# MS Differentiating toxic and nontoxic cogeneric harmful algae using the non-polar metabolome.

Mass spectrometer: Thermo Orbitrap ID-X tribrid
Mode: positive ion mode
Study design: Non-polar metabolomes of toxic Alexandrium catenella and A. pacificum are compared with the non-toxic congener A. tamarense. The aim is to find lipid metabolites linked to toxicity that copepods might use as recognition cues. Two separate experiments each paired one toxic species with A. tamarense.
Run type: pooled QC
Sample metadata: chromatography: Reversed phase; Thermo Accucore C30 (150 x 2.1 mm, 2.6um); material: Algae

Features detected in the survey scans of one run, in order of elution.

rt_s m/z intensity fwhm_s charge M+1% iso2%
159 806.569 6.8e5 3 - - -
159 880.594 8.7e5 3 1 41 -
160 976.599 3.4e6 5 1 62 24
160 607.436 1.5e6 4 1 43 -
160 868.570 1.2e6 5 1 70 39
160 990.703 1.2e6 4 1 75 -
160 1018.646 8.9e5 4 1 83 -
160 333.242 8.5e5 4 - - -
160 754.526 7.5e5 4 1 42 63
160 755.521 6.9e5 4 1 69 -
160 726.552 1.5e6 4 1 42 -
160 875.584 1.5e6 3 1 40 -
160 684.484 1.3e6 6 1 42 -
160 1709.012 1.1e6 3 1 107 44
160 1879.604 8.6e5 3 1 110 70
160 1032.662 7.8e5 5 1 66 -
160 1803.573 6.6e5 2 - - -
160 922.560 5.8e5 7 1 67 -
161 766.583 2.3e6 3 1 55 -
161 734.469 2.3e6 4 1 29 -
161 698.542 8.2e5 3 - - -
161 880.540 7.4e5 4 1 60 -
161 1884.057 7.3e5 5 1 122 87
161 822.529 7.2e5 5 - - -
161 644.489 7.1e5 6 1 48 -
161 502.410 7.0e5 4 - - -
161 976.651 6.7e5 3 1 81 -
161 654.494 6.6e5 7 1 56 -
161 668.489 6.1e5 8 1 60 -
161 900.599 5.9e5 6 - - -
161 974.565 5.8e5 6 - - -
161 858.558 5.6e5 3 - - -
162 756.541 1.4e6 6 1 56 -
162 798.588 1.3e6 6 1 50 -
162 812.604 8.4e5 6 1 80 -
162 666.473 6.2e5 4 1 31 -
162 524.452 5.6e5 3 - - -
162 828.599 3.7e6 4 1 57 -
162 708.484 1.8e6 6 1 56 16
162 660.484 1.6e6 8 1 36 -
162 593.442 1.4e6 3 1 27 -
162 748.536 1.4e6 3 1 43 -
162 820.573 7.2e5 3 1 57 -
162 808.573 6.2e5 3 1 38 86
162 869.648 6.1e5 3 1 52 -
162 1004.683 6.0e5 3 - - -
163 656.510 2.7e6 3 1 52 -
163 698.557 2.3e6 3 1 33 -
163 730.583 1.9e6 3 1 47 11
163 800.568 1.0e6 3 1 37 -
163 724.557 9.9e5 4 1 37 -
163 654.515 9.4e5 4 - - -
163 538.145 8.8e5 3 1 44 -
163 770.557 8.7e5 4 1 51 -
163 611.452 8.5e5 3 - - -
163 413.266 3.6e6 5 1 19 -
163 436.342 3.4e6 3 1 29 -
163 633.434 3.2e6 4 1 39 7
163 416.373 3.0e6 4 1 24 -
163 393.298 2.1e6 6 1 29 -
163 712.573 1.9e6 3 1 42 -
163 478.389 1.5e6 3 1 33 -
163 866.635 1.4e6 3 1 56 -
163 388.342 1.2e6 7 - - -
163 492.405 9.0e5 3 - - -
163 458.420 8.0e5 4 - - -
163 571.429 6.3e5 2 2 47 -
163 561.415 6.1e5 4 - - -
164 713.439 7.1e5 4 - - -
164 279.159 6.1e5 7 - - -
164 665.439 5.9e5 4 1 41 -
164 1276.705 5.8e5 3 1 67 -
164 697.444 5.5e5 4 1 67 -
164 760.647 4.6e6 3 1 48 12
164 765.603 4.2e6 3 1 46 -
164 746.596 2.5e6 2 - - -
164 708.416 2.1e6 3 1 45 -
164 666.369 1.5e6 3 1 43 -
164 764.606 1.4e6 2 - - -
164 715.455 1.3e6 3 1 63 -
164 722.431 1.3e6 3 1 52 -
164 741.640 1.1e6 2 - - -
164 402.339 1.1e6 3 - - -
164 864.656 1.1e6 4 1 50 -
164 769.574 1.0e6 2 1 47 -
164 714.552 7.1e5 3 1 54 -
164 610.489 6.6e5 4 - - -
164 625.425 6.1e5 4 - - -
164 690.473 5.6e5 6 1 48 -
165 381.298 4.3e6 2 1 24 -
165 621.311 2.0e6 3 1 32 -
165 647.450 1.9e6 3 1 26 28
165 739.606 1.7e6 2 1 49 -
165 643.293 1.6e6 3 - - -
165 759.651 1.1e6 3 - - -
165 396.347 8.8e5 3 1 27 -
165 955.540 8.8e5 3 - - -
165 359.316 7.5e5 5 - - -
165 376.342 7.0e5 2 - - -
165 578.445 6.5e5 3 - - -
165 777.456 6.2e5 2 - - -
165 710.499 4.0e6 7 1 51 13
165 772.500 3.4e6 4 1 50 -
165 732.541 1.6e6 4 1 38 18
165 1150.794 1.1e6 4 1 96 -
165 680.531 7.2e5 6 - - -
165 694.466 7.2e5 3 - - -
166 760.500 1.0e6 4 1 51 -
166 904.524 8.8e5 3 1 59 -
166 758.554 6.4e5 4 1 49 -
167 767.474 1.7e6 3 1 47 -
167 977.593 1.2e6 4 - - -
167 868.593 1.1e6 4 - - -
167 696.484 9.3e5 4 1 42 -
167 886.583 6.6e5 5 - - -
167 1717.047 5.7e5 4 1 134 73
167 1741.050 2.8e6 3 1 108 69
167 854.578 1.5e6 5 1 62 -
167 810.496 1.2e6 5 1 45 24
167 886.536 5.5e5 7 1 66 66
168 1555.921 4.4e6 4 1 93 50
168 331.227 3.3e6 4 1 23 -
168 811.511 8.7e5 4 - - -
168 805.429 7.1e5 4 1 52 -
168 754.477 3.9e6 4 1 40 12
168 756.541 3.0e6 3 1 51 -
168 794.556 2.2e6 4 1 55 22
168 642.494 1.7e6 6 1 40 -
168 694.504 1.6e6 8 1 51 13
168 956.682 1.2e6 4 1 84 -
168 979.539 9.6e5 5 1 58 -
168 869.597 7.0e5 4 - - -
168 670.526 6.5e5 4 1 37 -
168 805.565 5.7e5 4 - - -
169 728.567 2.4e6 4 1 48 11
169 692.489 1.4e6 9 1 41 -
169 540.499 7.9e5 10 1 46 -
169 662.499 6.7e5 6 1 43 -
169 738.531 6.7e5 3 1 56 -
169 622.504 6.1e5 5 1 46 -
169 806.557 2.7e6 3 1 44 17
169 367.336 1.6e6 3 1 23 -
169 786.551 1.4e6 2 1 43 -
169 904.693 9.1e5 3 - - -
169 610.468 8.0e5 6 - - -
169 948.720 7.8e5 2 - - -
169 680.510 7.2e5 3 - - -
169 636.505 6.4e5 4 - - -
169 955.543 6.3e5 3 1 78 -
169 568.530 6.2e5 3 - - -
170 656.510 9.8e5 6 - - -
170 934.640 6.8e5 3 1 67 -
170 700.536 3.2e6 4 1 39 11
170 734.557 8.8e5 3 - - -
170 779.471 7.4e5 2 - - -
170 850.583 5.9e5 4 - - -
171 774.516 4.2e6 3 1 44 11
171 736.515 2.3e6 7 1 46 12
171 874.641 1.1e6 4 - - -
171 706.526 7.5e5 6 1 69 -
171 946.641 6.9e5 4 - - -
171 940.651 8.7e5 3 1 49 -
171 904.724 8.1e5 6 1 79 -
172 868.651 2.0e6 3 1 39 21
172 769.489 1.5e6 4 1 51 -
172 784.573 1.4e6 7 1 55 -
172 173.448 1.0e6 5 - - -
172 574.468 8.9e5 4 1 55 -
172 1046.677 6.3e5 4 1 101 -
172 842.580 5.8e5 4 - - -
173 607.436 4.6e6 4 1 48 11
173 333.242 3.4e6 3 1 23 -
173 750.552 2.0e6 3 1 58 -
173 866.672 1.9e6 4 1 57 19
173 635.467 1.2e6 3 1 45 -
173 983.574 1.1e6 7 - - -
173 870.609 1.0e6 3 - - -
173 1750.036 8.2e5 4 1 120 89
173 1377.968 7.4e5 2 1 68 -
173 623.536 7.4e5 4 - - -
173 812.512 6.6e5 6 - - -
173 744.541 4.3e6 3 1 35 9
173 688.536 2.7e6 4 1 43 -
173 1004.631 1.9e6 6 1 74 27
173 340.357 1.4e6 4 1 19 -
173 856.594 1.3e6 4 1 64 25
173 905.574 1.1e6 4 - - -
173 173.449 7.9e5 3 - - -
173 902.614 6.6e5 7 1 90 -
173 930.540 5.7e5 4 - - -
174 712.515 3.5e6 6 1 52 -
174 850.560 2.0e6 6 1 68 29
174 840.641 1.0e6 4 1 41 -
174 530.442 9.2e5 4 - - -
174 848.625 6.5e5 8 1 59 -
174 841.578 5.7e5 4 - - -
174 988.599 2.0e6 4 1 64 22
174 984.577 1.0e6 7 - - -
175 437.483 3.7e6 4 1 30 -
175 696.520 1.6e6 3 1 41 -
